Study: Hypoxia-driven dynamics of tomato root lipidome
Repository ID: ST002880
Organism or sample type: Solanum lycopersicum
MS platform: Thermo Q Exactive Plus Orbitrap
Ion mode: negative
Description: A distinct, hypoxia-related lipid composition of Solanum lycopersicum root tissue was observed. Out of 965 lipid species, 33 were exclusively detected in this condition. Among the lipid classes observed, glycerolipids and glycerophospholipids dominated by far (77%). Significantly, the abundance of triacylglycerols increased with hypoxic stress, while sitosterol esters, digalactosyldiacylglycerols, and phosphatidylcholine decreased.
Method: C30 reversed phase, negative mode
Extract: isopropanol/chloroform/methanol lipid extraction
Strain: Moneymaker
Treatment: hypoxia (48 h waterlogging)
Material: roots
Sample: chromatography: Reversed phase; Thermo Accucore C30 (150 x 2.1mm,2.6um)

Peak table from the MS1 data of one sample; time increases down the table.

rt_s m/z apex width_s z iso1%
333 643.179 8.5e4 27 - -
333 451.114 7.9e4 11 - -
333 307.904 7.7e4 24 - -
333 180.861 7.7e4 11 - -
333 136.871 6.3e4 16 - -
333 334.824 6.3e4 40 - -
333 532.931 6.0e4 19 - -
333 456.114 5.7e4 16 - -
333 163.839 5.4e4 24 - -
333 129.878 5.4e4 19 - -
333 139.006 5.2e4 13 - -
335 658.391 3.2e5 10 1 52
335 395.153 2.6e5 21 - -
335 158.911 2.4e5 8 - -
335 159.041 2.3e5 19 - -
335 422.162 1.8e5 21 1 25
335 427.163 1.2e5 17 - -
335 158.965 1.2e5 14 - -
335 462.255 1.0e5 6 - -
335 116.968 8.8e4 59 - -
335 202.857 8.5e4 67 - -
335 428.162 8.2e4 9 - -
335 461.247 7.0e4 9 - -
335 510.988 6.3e4 19 - -
335 665.358 6.2e4 8 - -
335 567.062 5.1e4 17 - -
336 113.024 2.1e5 8 - -
336 115.924 1.7e5 87 - -
336 384.263 6.9e4 19 - -
338 112.980 1.4e5 30 - -
338 437.206 5.1e4 14 - -
339 313.239 2.1e5 25 1 17
339 112.980 1.5e5 24 - -
339 112.998 6.2e4 13 - -
341 144.928 1.0e5 24 - -
341 610.950 6.0e4 17 - -
341 311.223 5.3e4 107 - -
343 386.140 1.4e5 8 1 23
343 115.880 1.1e5 17 - -
344 193.932 5.8e4 33 - -
344 112.998 5.4e4 6 - -
346 112.946 1.1e5 14 - -
346 144.867 7.8e4 10 - -
347 115.961 1.4e5 37 - -
349 144.979 8.6e4 97 - -
349 132.927 5.2e4 29 - -
351 341.270 1.0e5 8 - -
352 116.924 1.0e5 40 - -
352 206.883 7.7e4 48 - -
352 112.998 7.0e4 11 - -
354 163.896 7.2e4 49 - -
355 293.870 1.3e5 35 1 18
355 144.865 9.4e4 94 - -
355 213.918 8.6e4 48 - -
357 299.259 1.3e5 22 - -
360 457.317 6.8e4 38 - -
362 448.156 1.3e5 27 - -
362 403.158 7.3e4 21 - -
363 112.998 7.8e4 40 - -
366 158.982 8.8e4 14 - -
366 144.917 8.6e4 6 - -
366 343.249 6.5e4 13 - -
368 665.358 5.9e4 13 - -
370 158.967 9.5e4 22 - -
371 112.980 1.2e5 29 - -
371 624.966 5.4e4 21 - -
373 301.904 1.0e5 48 - -
373 127.039 7.9e4 32 - -
373 187.926 6.8e4 59 - -
374 158.968 7.1e4 27 - -
374 191.919 5.7e4 33 - -
376 490.786 6.3e4 157 - -
379 438.172 1.5e5 19 1 31
379 116.924 1.1e5 27 - -
379 393.174 1.0e5 16 1 37
379 762.435 6.2e4 21 - -
381 471.333 9.3e4 27 - -
384 210.916 1.2e5 60 - -
384 144.867 6.8e4 25 - -
384 116.886 6.1e4 21 - -
384 537.307 5.5e4 18 - -
386 173.925 3.0e5 57 - -
386 257.908 2.1e5 48 - -
386 197.856 9.7e4 49 - -
387 213.910 2.3e5 59 - -
387 287.904 6.0e4 51 - -
387 241.913 5.1e4 14 - -
389 417.876 3.0e5 49 1 37
389 119.923 1.2e5 62 - -
389 244.849 1.1e5 48 - -
389 116.968 7.5e4 89 - -
389 415.881 5.2e4 49 - -
390 200.851 2.1e5 60 - -
390 115.916 1.2e5 19 - -
390 228.854 8.1e4 14 - -
390 188.100 8.0e4 25 - -
390 299.259 7.7e4 24 - -
390 299.777 6.7e4 27 - -
392 101.940 2.0e5 48 - -
392 211.079 1.7e5 16 - -
